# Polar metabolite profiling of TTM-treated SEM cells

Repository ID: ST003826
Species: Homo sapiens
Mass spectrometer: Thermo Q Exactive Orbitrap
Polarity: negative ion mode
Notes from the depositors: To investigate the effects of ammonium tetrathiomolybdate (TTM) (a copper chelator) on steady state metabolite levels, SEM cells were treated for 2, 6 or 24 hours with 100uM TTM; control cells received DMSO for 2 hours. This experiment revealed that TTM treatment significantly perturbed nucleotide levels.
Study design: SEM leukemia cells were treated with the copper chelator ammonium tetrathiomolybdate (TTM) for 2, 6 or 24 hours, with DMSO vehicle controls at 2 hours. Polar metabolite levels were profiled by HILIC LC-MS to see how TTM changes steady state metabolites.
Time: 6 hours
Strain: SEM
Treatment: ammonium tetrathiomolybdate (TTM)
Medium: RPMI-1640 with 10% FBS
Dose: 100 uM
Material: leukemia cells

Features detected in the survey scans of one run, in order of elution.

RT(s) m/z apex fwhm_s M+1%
622 310.988 4.5e5 19 -
622 437.073 4.5e5 22 -
622 127.003 3.7e5 14 -
622 297.882 3.5e5 12 -
622 110.991 3.5e5 21 -
622 122.991 3.0e5 7 -
622 509.058 2.7e5 21 -
622 193.007 2.3e5 24 -
622 151.040 2.1e5 13 -
624 260.041 2.0e6 20 -
624 245.971 1.7e6 19 -
624 97.029 6.0e5 15 -
624 413.057 5.6e5 9 -
624 507.043 4.7e5 14 -
624 366.104 2.4e5 51 -
625 251.040 2.6e6 34 -
625 233.030 2.0e6 59 10
625 480.981 5.7e5 16 -
625 127.040 5.5e5 14 -
625 210.004 2.9e5 19 -
625 335.025 2.5e5 14 -
625 172.025 2.2e5 10 -
625 229.011 2.2e5 9 -
625 451.089 2.1e5 7 -
626 302.051 1.2e6 22 -
626 261.108 4.1e5 15 -
626 331.067 3.3e5 28 -
628 252.044 3.0e5 24 -
629 333.059 9.8e5 12 -
629 225.003 6.3e5 13 -
629 140.011 5.0e5 21 -
629 206.038 4.3e5 16 -
629 350.053 2.9e5 17 -
629 406.098 2.4e5 14 -
631 385.026 2.3e6 17 12
631 203.019 2.3e6 17 10
631 253.056 1.2e6 12 -
631 407.007 9.7e5 10 -
631 248.041 8.0e5 19 -
631 259.022 7.8e5 15 -
631 313.019 6.3e5 19 -
631 88.988 4.9e5 14 -
631 349.040 4.8e5 12 -
631 383.082 2.3e5 15 -
631 428.989 2.1e5 8 -
632 263.040 2.8e6 62 13
632 154.014 1.6e6 35 -
632 131.035 1.1e6 16 -
632 337.041 8.3e5 24 -
632 373.041 6.4e5 30 -
632 448.072 3.9e5 22 -
632 118.004 2.6e5 32 -
632 568.091 2.4e5 7 -
632 313.056 2.3e5 16 -
633 237.999 2.8e5 12 -
633 200.997 2.3e5 17 -
633 105.048 2.2e5 10 -
634 376.997 1.2e6 10 -
634 198.985 6.3e5 12 -
634 336.093 4.1e5 47 -
634 280.977 4.0e5 17 -
634 420.059 3.1e5 14 -
634 218.035 2.7e5 7 -
635 133.018 7.3e5 13 -
635 133.021 4.4e5 9 -
635 538.080 4.0e5 8 -
635 506.059 2.8e5 10 -
636 279.052 1.5e6 6 -
636 107.023 1.2e6 19 -
636 290.020 5.4e5 15 -
636 179.008 4.4e5 17 -
636 176.020 2.6e5 8 -
636 433.061 2.3e5 16 -
636 408.086 2.3e5 19 -
636 439.052 2.2e5 8 -
638 275.021 2.8e6 9 -
638 305.032 1.9e6 12 -
638 277.037 1.6e6 20 -
638 320.030 1.5e6 19 -
638 257.981 9.5e5 14 -
638 71.014 9.5e5 14 -
638 445.053 8.1e5 13 -
638 274.024 6.9e5 7 -
638 304.035 5.3e5 10 -
638 437.073 3.2e5 14 -
639 247.026 2.1e6 12 -
639 291.016 1.9e6 16 -
639 396.971 1.6e6 16 -
639 178.007 1.2e6 16 -
639 105.023 1.1e6 19 -
639 168.990 8.7e5 12 -
639 86.025 8.2e5 13 -
639 246.030 5.4e5 14 -
639 347.002 4.9e5 14 -
639 105.014 4.7e5 17 -
639 380.063 3.2e5 8 -
639 407.062 3.0e5 12 -
639 342.046 2.8e5 25 -
639 453.087 2.7e5 22 -
639 322.980 2.3e5 30 -
639 131.015 2.1e5 9 -
640 421.042 2.1e6 14 -
640 414.051 1.7e6 13 14
640 105.015 9.6e5 14 -
640 352.981 5.8e5 10 -
640 189.004 5.2e5 12 -
640 428.027 4.2e5 19 -
640 252.014 3.8e5 24 -
640 158.009 3.5e5 15 -
640 306.046 2.9e5 17 -
640 321.000 2.2e5 18 -
641 378.048 1.6e6 10 18
641 161.045 1.6e6 18 -
641 219.031 1.4e6 16 -
641 350.072 1.2e6 20 16
641 365.053 1.0e6 13 -
641 78.959 5.9e5 25 -
641 377.052 4.8e5 10 -
641 528.958 3.8e5 15 -
641 363.031 2.6e5 10 -
641 419.027 2.5e5 10 -
641 491.048 2.5e5 9 -
641 286.056 2.3e5 9 -
641 391.052 2.3e5 13 -
642 237.025 1.8e6 20 13
642 507.042 1.1e6 10 -
642 319.030 4.4e5 22 -
642 348.037 4.2e5 9 -
642 384.039 4.0e5 8 -
642 239.077 2.5e5 15 -
642 104.990 2.2e5 12 -
643 392.027 2.8e6 8 -
643 134.045 2.6e6 12 -
643 206.030 2.3e6 13 -
643 99.009 2.2e6 14 -
643 403.032 1.5e6 9 -
643 219.014 1.2e6 12 -
643 391.031 1.1e6 10 -
643 408.059 6.5e5 13 -
643 402.036 4.7e5 8 -
643 705.983 3.8e5 12 -
643 307.030 3.6e5 10 -
643 361.021 2.9e5 16 -
643 344.062 2.7e5 23 -
643 438.069 2.2e5 7 -
643 411.078 2.1e5 9 -
644 315.035 3.3e6 15 16
644 204.051 2.3e6 15 -
644 527.954 1.3e6 16 -
644 226.035 1.3e6 15 -
644 201.040 1.2e6 15 -
644 263.474 8.2e5 14 30
644 579.064 4.8e5 12 -
644 157.050 2.9e5 25 -
646 240.998 1.3e6 15 -
646 497.058 1.2e6 12 -
646 105.023 7.1e5 23 -
646 88.988 6.4e5 10 -
646 289.032 5.4e5 18 -
646 346.056 4.7e5 16 -
646 297.025 4.6e5 15 -
646 481.063 4.2e5 31 -
646 291.083 3.2e5 15 -
646 496.061 2.6e5 17 -
646 180.030 2.4e5 24 -
646 331.030 2.2e5 5 -
646 382.992 2.2e5 20 -
647 414.067 2.3e6 18 17
647 146.009 2.0e6 12 -
647 451.052 1.1e6 30 -
647 433.042 1.1e6 15 -
647 74.025 1.0e6 12 -
647 377.016 1.0e6 13 -
647 118.014 7.2e5 13 -
647 335.006 7.1e5 7 -
647 249.042 6.8e5 28 -
647 432.046 4.3e5 10 -
647 193.007 2.1e5 12 -
648 149.009 2.3e6 10 -
648 537.052 6.0e5 15 -
648 376.020 3.1e5 7 -
648 339.093 2.3e5 6 -
648 277.020 2.2e5 6 -
648 151.040 2.2e5 13 -
649 452.048 2.6e6 22 19
649 409.043 1.4e6 28 16
649 426.981 1.4e6 16 31
649 282.054 4.4e5 17 -
649 744.084 3.5e5 9 -
649 609.074 2.7e5 10 -
649 509.058 2.6e5 21 -
650 378.036 2.9e6 12 -
650 527.068 2.1e6 12 19
650 295.066 1.7e6 27 19
650 365.016 1.3e6 8 -
650 453.032 9.7e5 25 -
650 272.040 9.6e5 29 -
650 209.009 5.9e5 36 -
650 526.071 5.4e5 9 -
650 207.003 5.0e5 6 -
650 439.052 3.6e5 20 -
650 490.082 3.1e5 8 -
650 376.088 2.6e5 25 -
650 228.015 2.6e5 19 -
650 214.035 2.5e5 10 -
650 322.077 2.3e5 8 -
651 173.009 2.0e6 13 -
651 307.047 2.0e6 20 -
651 406.031 1.3e6 14 -
651 184.025 1.2e6 12 -
651 240.014 1.2e6 14 -
651 399.041 1.0e6 13 -
651 463.053 6.1e5 20 -
651 135.019 4.4e5 20 -
651 369.031 3.7e5 10 -
651 408.046 3.6e5 27 -
653 135.022 1.2e6 8 -
653 111.008 1.2e6 16 -
653 243.014 5.6e5 20 -
653 328.031 3.7e5 25 -
653 598.101 3.2e5 17 -
653 208.046 2.8e5 13 -
653 297.882 2.5e5 6 -
653 380.082 2.2e5 12 -
653 462.057 2.1e5 16 -
654 456.992 3.2e6 17 -
654 157.087 2.5e5 15 -
654 374.072 2.3e5 16 -
654 198.985 2.1e5 9 -
655 437.018 3.2e6 27 16
655 88.988 1.4e6 15 -
655 534.968 5.8e5 12 -
655 452.992 5.1e5 22 -
655 735.992 4.6e5 22 -
655 438.981 4.3e5 20 -
655 112.937 4.2e5 42 -
655 440.997 3.1e5 12 -
655 477.032 3.1e5 20 -
656 117.019 2.0e6 29 -
656 105.757 4.2e5 17 -
656 89.006 3.5e5 10 -
656 346.041 2.8e5 15 -
656 122.991 2.6e5 13 -
657 402.994 8.4e5 16 -
657 134.987 4.9e5 15 -
657 135.071 4.6e5 24 -
657 483.061 3.2e5 16 -
657 494.046 2.5e5 12 -
657 111.045 2.4e5 12 -
657 136.994 2.3e5 21 -
658 282.019 4.3e5 15 -
658 135.045 2.5e5 19 -
658 245.971 2.2e5 8 -
659 132.030 6.6e5 15 -
659 310.988 5.6e5 31 -
659 135.042 3.9e5 14 -
659 266.059 3.8e5 14 -
659 321.000 3.2e5 15 -
659 278.057 3.2e5 16 -
659 137.036 2.8e5 14 -
659 174.040 2.6e5 24 -
659 356.062 2.2e5 23 -
659 118.004 2.2e5 21 -
661 435.058 1.6e6 20 20
661 392.027 1.6e6 12 -
661 279.052 1.6e6 19 -
661 229.035 1.2e6 12 -
661 228.996 1.0e6 39 -
661 422.998 8.3e5 8 -
661 495.043 8.0e5 19 -
661 479.047 6.8e5 23 -
661 457.994 6.1e5 16 -
661 257.981 6.1e5 5 -
661 434.061 5.8e5 21 -
661 491.048 5.1e5 21 -
661 267.014 4.9e5 27 -
661 135.040 4.2e5 24 -
661 322.030 3.4e5 12 -
661 460.899 3.3e5 36 -
661 602.985 3.3e5 10 -
661 322.980 3.2e5 46 -
661 143.071 3.1e5 236 -
661 362.016 2.7e5 10 -
661 200.997 2.5e5 28 -
661 252.044 2.4e5 23 -
661 713.504 2.2e5 10 -
662 332.062 1.2e6 19 -
662 391.031 5.4e5 7 -
662 231.062 3.1e5 12 -
662 135.048 2.9e5 8 -
662 289.115 2.9e5 10 -
662 525.052 2.8e5 19 -
662 424.080 2.6e5 21 -
662 742.069 2.6e5 10 -
662 97.029 2.4e5 21 -
663 275.051 7.6e5 13 -
663 134.047 6.1e5 20 -
663 222.033 4.4e5 20 -
663 227.019 3.8e5 22 -
663 436.041 3.5e5 27 -
663 171.066 2.4e5 44 -
664 179.019 1.7e6 15 -
664 458.999 5.4e5 34 -
664 276.044 5.4e5 16 -
664 203.067 5.2e5 7 -
664 175.036 3.6e5 21 -
664 429.051 2.7e5 14 -
664 177.023 2.6e5 12 -
664 165.029 2.4e5 8 -
664 458.038 2.2e5 14 -
665 262.056 3.3e6 14 -
665 242.030 2.8e6 14 12
665 267.035 2.8e6 15 12
665 350.041 1.6e6 24 -
665 88.988 1.2e6 8 -
665 483.043 8.2e5 13 -
665 366.970 5.7e5 453 -
665 266.051 5.0e5 43 -
665 551.068 4.2e5 15 -
665 139.040 3.7e5 39 -
665 380.052 3.4e5 20 -
665 407.094 3.3e5 22 -
665 156.030 3.1e5 36 -
665 163.113 2.9e5 66 -
665 178.007 2.5e5 12 -
665 305.061 2.4e5 13 -
665 333.065 2.2e5 14 -
665 453.088 2.2e5 7 -
666 260.040 1.2e6 13 -
666 381.048 1.1e6 14 -
666 152.989 4.4e5 31 -
666 248.972 2.6e5 57 -
666 396.030 2.5e5 8 -
666 316.067 2.4e5 27 -
666 152.035 2.4e5 41 -
666 258.061 2.3e5 12 -
668 270.025 1.1e6 17 -
668 361.058 3.2e5 12 -
668 482.045 3.1e5 9 -
668 483.098 2.2e5 12 -
669 363.056 2.6e6 12 15
669 261.948 1.2e6 13 -
669 299.040 8.7e5 17 -
669 467.047 7.9e5 36 -
669 458.902 6.1e5 56 -
669 218.030 5.6e5 17 -
669 241.011 5.5e5 13 -
669 263.059 4.0e5 12 -
669 464.035 3.3e5 13 -
669 248.049 3.2e5 13 -
669 271.009 2.7e5 9 -
669 374.073 2.3e5 40 -
670 465.032 1.6e6 9 -
670 437.037 1.4e6 20 -
670 395.027 1.4e6 14 -
670 423.077 1.3e6 22 -
670 329.051 1.3e6 12 15
670 177.040 9.1e5 16 -
670 394.030 4.0e5 13 -
670 381.067 4.0e5 13 -
670 189.004 3.9e5 14 -
670 521.058 3.5e5 37 -
670 314.051 3.2e5 43 -
670 344.062 3.0e5 20 -
670 285.072 3.0e5 10 -
670 393.047 3.0e5 34 -
670 230.030 2.9e5 38 -
670 419.082 2.6e5 28 -
670 393.981 2.6e5 134 -
670 288.035 2.4e5 27 -
670 255.014 2.2e5 9 -
670 239.019 2.1e5 9 -
671 125.024 6.2e5 27 -
671 557.080 5.5e5 10 -
671 385.099 4.2e5 24 -
671 264.044 2.9e5 12 -
671 155.035 2.9e5 38 -
671 367.052 2.2e5 13 -
672 291.083 3.2e5 31 -
673 303.083 8.7e5 13 -
673 283.264 5.3e5 155 -
673 360.057 4.8e5 20 -
673 239.040 2.8e5 15 -
673 157.087 2.5e5 15 -
673 322.077 2.5e5 19 -
675 297.046 2.3e5 74 -
676 303.999 1.7e6 9 -
676 368.976 1.6e6 15 -
676 206.030 1.6e6 17 -
676 134.046 1.1e6 12 -
676 377.017 8.3e5 9 -
676 101.005 7.7e5 5 -
676 366.067 7.4e5 28 -
676 357.046 6.0e5 15 -
676 304.011 6.0e5 10 -
676 247.026 3.3e5 17 -
676 449.037 3.3e5 52 -
676 402.010 2.9e5 22 -
676 110.991 2.5e5 38 -
676 363.037 2.3e5 15 -
